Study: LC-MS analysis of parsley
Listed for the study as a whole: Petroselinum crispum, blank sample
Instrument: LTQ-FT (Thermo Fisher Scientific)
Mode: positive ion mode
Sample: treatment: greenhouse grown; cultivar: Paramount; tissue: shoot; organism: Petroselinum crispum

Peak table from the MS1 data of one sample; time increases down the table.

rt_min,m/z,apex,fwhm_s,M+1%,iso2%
9.67,552.5224,1.0e5,20,-,-
9.67,442.0215,8.9e4,7,-,-
9.67,381.0536,5.9e4,31,-,-
9.67,334.8677,5.8e4,22,-,-
9.67,502.2931,5.7e4,18,-,-
9.67,425.0211,4.4e4,10,-,-
9.67,315.7325,4.2e4,18,-,-
9.67,167.0120,3.0e4,14,-,-
9.70,257.9769,1.4e5,22,16,-
9.70,1129.4101,3.1e4,22,-,-
9.70,169.0453,3.0e4,22,-,-
9.70,296.9701,3.0e4,10,-,-
9.75,581.6164,1.3e5,33,-,-
9.75,526.2265,1.3e5,11,-,-
9.75,526.2379,8.7e4,12,-,-
9.75,581.6313,8.1e4,16,-,-
9.75,650.0564,7.5e4,10,-,-
9.75,480.4777,6.7e4,16,-,-
9.75,409.2866,5.8e4,26,-,-
9.75,334.8728,4.6e4,18,-,-
9.75,526.2505,4.0e4,27,-,-
9.75,243.0003,3.8e4,9,-,-
9.75,315.7367,3.0e4,12,-,-
9.78,526.2207,1.4e5,24,-,-
9.78,613.9228,1.1e5,12,-,-
9.78,197.0405,1.0e5,20,22,-
9.78,213.0174,1.0e5,33,-,-
9.78,736.7040,9.8e4,20,-,-
9.78,690.6608,9.5e4,20,-,-
9.78,267.0129,9.1e4,25,-,-
9.78,552.5326,8.7e4,18,-,-
9.78,480.4682,7.9e4,18,-,-
9.78,151.0351,7.0e4,14,-,-
9.78,850.0375,6.9e4,16,-,-
9.78,442.0293,6.6e4,10,-,-
9.78,1004.5811,6.6e4,14,-,-
9.78,581.6216,6.6e4,12,-,-
9.78,502.3033,5.1e4,12,-,-
9.78,920.8763,5.1e4,27,-,-
9.78,423.9544,4.7e4,31,-,-
9.78,356.4750,4.6e4,18,-,-
9.78,789.3250,4.5e4,25,-,-
9.78,371.9575,4.4e4,28,-,-
9.78,517.3452,4.3e4,39,-,-
9.78,381.0601,4.1e4,39,-,-
9.78,560.7586,3.9e4,41,-,-
9.78,425.0283,3.5e4,24,-,-
9.81,480.4628,1.1e5,11,-,-
9.81,192.0616,7.2e4,39,-,-
9.81,483.7227,6.3e4,35,-,-
9.81,409.2798,5.7e4,29,-,-
9.81,483.9042,4.5e4,21,-,-
9.81,451.0710,3.5e4,35,-,-
9.81,266.0187,2.9e4,24,-,-
9.84,613.9035,1.3e5,16,-,-
9.84,257.9769,1.3e5,11,-,-
9.84,736.6780,1.2e5,7,-,-
9.84,480.4484,1.2e5,7,-,-
9.84,552.5127,1.1e5,31,-,-
9.84,690.6439,1.0e5,18,-,-
9.84,1124.1152,9.9e4,39,-,-
9.84,442.0141,7.8e4,24,-,-
9.84,409.2722,7.3e4,33,-,-
9.84,850.0085,7.1e4,7,-,-
9.84,1125.8747,7.0e4,37,-,-
9.84,334.8610,5.7e4,17,-,-
9.84,381.0485,5.6e4,14,-,-
9.84,789.2968,5.5e4,18,-,-
9.84,502.2862,5.2e4,19,-,-
9.84,439.9320,5.2e4,19,-,-
9.84,356.4649,5.0e4,27,-,-
9.84,562.5129,4.6e4,31,-,-
9.84,518.0904,4.5e4,37,-,-
9.84,520.3390,4.2e4,39,-,-
9.84,394.6566,3.5e4,15,-,-
9.84,369.9240,3.4e4,14,-,-
9.87,1120.6129,1.2e5,39,-,-
9.87,1122.3612,9.5e4,37,-,-
9.87,564.7207,5.0e4,39,-,-
9.87,394.9731,4.0e4,37,-,-
9.87,425.0143,4.0e4,22,-,-
9.87,516.2316,3.9e4,39,-,-
9.90,1127.6396,8.7e4,41,-,-
9.90,266.0162,8.2e4,24,25,-
9.90,192.0617,7.7e4,15,-,-
9.90,480.4918,5.4e4,39,-,-
9.90,151.0353,5.2e4,19,-,-
9.90,243.9970,5.1e4,15,-,-
9.90,840.1438,4.8e4,31,-,-
9.90,281.9937,4.6e4,26,-,-
9.90,957.1252,3.9e4,14,-,-
9.90,745.5407,3.7e4,31,-,-
9.90,750.9880,3.5e4,17,-,-
9.90,190.0023,3.3e4,19,-,-
9.90,185.0230,3.1e4,31,-,-
9.90,299.0033,2.8e4,31,-,-
9.94,526.1834,1.4e5,8,-,-
9.94,560.3218,1.2e5,33,-,-
9.94,613.8757,1.1e5,6,-,-
9.94,748.6438,1.1e5,39,-,-
9.94,747.0889,1.1e5,35,-,-
9.94,690.6061,1.1e5,15,-,-
9.94,581.5588,1.0e5,14,-,-
9.94,526.1745,9.8e4,14,-,-
9.94,847.0694,8.8e4,39,-,-
9.94,197.0407,8.8e4,17,-,-
9.94,563.8354,8.8e4,37,-,-
9.94,480.4289,8.7e4,14,-,-
9.94,480.4222,7.3e4,15,-,-
9.94,845.0789,7.1e4,37,-,-
9.94,1348.9214,6.9e4,29,-,-
9.94,841.1265,6.8e4,35,-,-
9.94,552.4908,6.8e4,14,-,-
9.94,234.9610,6.4e4,14,-,-
9.94,1343.8834,6.4e4,39,-,-
9.94,1004.5073,6.4e4,10,-,-
9.94,441.9963,6.2e4,15,-,-
9.94,751.7734,6.0e4,29,-,-
9.94,409.2589,6.0e4,12,-,-
9.94,482.1017,5.9e4,37,-,-
9.94,1354.0010,5.8e4,29,-,-
9.94,296.9705,5.5e4,15,-,-
9.94,356.4522,5.4e4,13,-,-
9.94,615.7937,5.3e4,35,-,-
9.94,611.6052,4.9e4,43,-,-
9.94,502.2649,4.7e4,14,-,-
9.94,480.8128,4.6e4,35,-,-
9.94,516.7260,4.2e4,37,-,-
9.94,381.0344,4.1e4,13,-,-
9.94,334.8491,4.0e4,13,-,-
9.94,185.0235,3.8e4,17,-,-
9.97,612.6469,1.4e5,37,-,-
9.97,736.6603,1.4e5,14,-,-
9.97,690.6208,1.4e5,10,-,-
9.97,677.0232,1.3e5,31,-,-
9.97,519.2123,1.3e5,39,35,-
9.97,959.6786,1.3e5,39,-,-
9.97,561.1961,1.2e5,39,-,-
9.97,562.0731,1.2e5,37,-,-
9.97,552.5005,1.1e5,12,-,-
9.97,1104.9793,1.1e5,10,-,-
9.97,518.8378,1.1e5,37,-,-
9.97,481.1343,1.0e5,39,-,-
9.97,151.0347,1.0e5,26,-,-
9.97,673.2214,9.7e4,39,-,-
9.97,442.0031,9.4e4,10,-,-
9.97,518.4639,9.4e4,39,-,-
9.97,849.9870,9.4e4,8,-,-
9.97,675.7513,9.3e4,41,-,-
9.97,839.1639,8.7e4,27,-,-
9.97,409.2635,8.3e4,8,-,-
9.97,610.5667,7.9e4,35,-,-
9.97,846.0727,7.9e4,37,-,-
9.97,674.4839,7.6e4,39,-,-
9.97,483.0730,7.5e4,37,-,-
9.97,789.2747,7.4e4,13,-,-
9.97,613.6922,7.0e4,37,-,-
9.97,381.0394,6.7e4,12,-,-
9.97,502.2742,6.4e4,14,-,-
9.97,334.8533,6.3e4,14,-,-
9.97,267.0130,6.2e4,13,-,-
9.97,481.7789,6.1e4,37,-,-
9.97,479.8505,5.9e4,39,-,-
9.97,519.5873,5.8e4,41,69,-
9.97,1004.5306,5.8e4,8,-,-
9.97,356.4562,5.6e4,10,-,-
9.97,450.5059,5.6e4,41,-,-
9.97,520.7157,5.6e4,41,-,-
9.97,966.1230,5.5e4,41,-,-
9.97,356.4600,5.5e4,10,-,-
9.97,559.4503,5.4e4,41,-,-
9.97,239.9665,5.3e4,12,-,-
9.97,425.0031,5.1e4,21,-,-
9.97,167.0127,5.1e4,14,-,-
9.97,1129.4112,5.0e4,15,-,-
9.97,671.9637,4.8e4,37,-,-
9.97,208.0393,4.8e4,22,-,-
9.97,448.2598,4.8e4,17,-,-
9.97,561.6343,4.4e4,33,-,-
9.97,315.7205,4.3e4,15,-,-
9.97,410.9503,3.9e4,26,-,-
9.97,190.0017,3.7e4,39,-,-
9.97,390.4370,3.2e4,12,-,-
9.97,146.0293,2.8e4,13,-,-
10.00,381.0436,3.5e4,13,-,-
10.00,499.8820,3.5e4,17,-,-
10.00,285.9718,3.5e4,24,-,-
10.00,259.9746,3.3e4,14,-,-
10.07,526.1972,7.5e4,7,-,-
10.10,526.2261,8.2e4,7,-,-
10.10,650.0391,8.1e4,9,-,-
10.10,409.2899,3.4e4,9,-,-
10.80,878.5770,1.3e5,12,32,93
10.80,206.8851,7.7e4,24,-,-
10.80,669.6727,7.4e4,12,53,18
10.80,753.6338,7.2e4,12,68,24
10.80,962.5377,6.7e4,12,40,108
10.80,526.7574,6.5e4,17,-,-
10.80,694.6800,6.2e4,16,13,60
10.80,778.6416,6.0e4,14,21,56
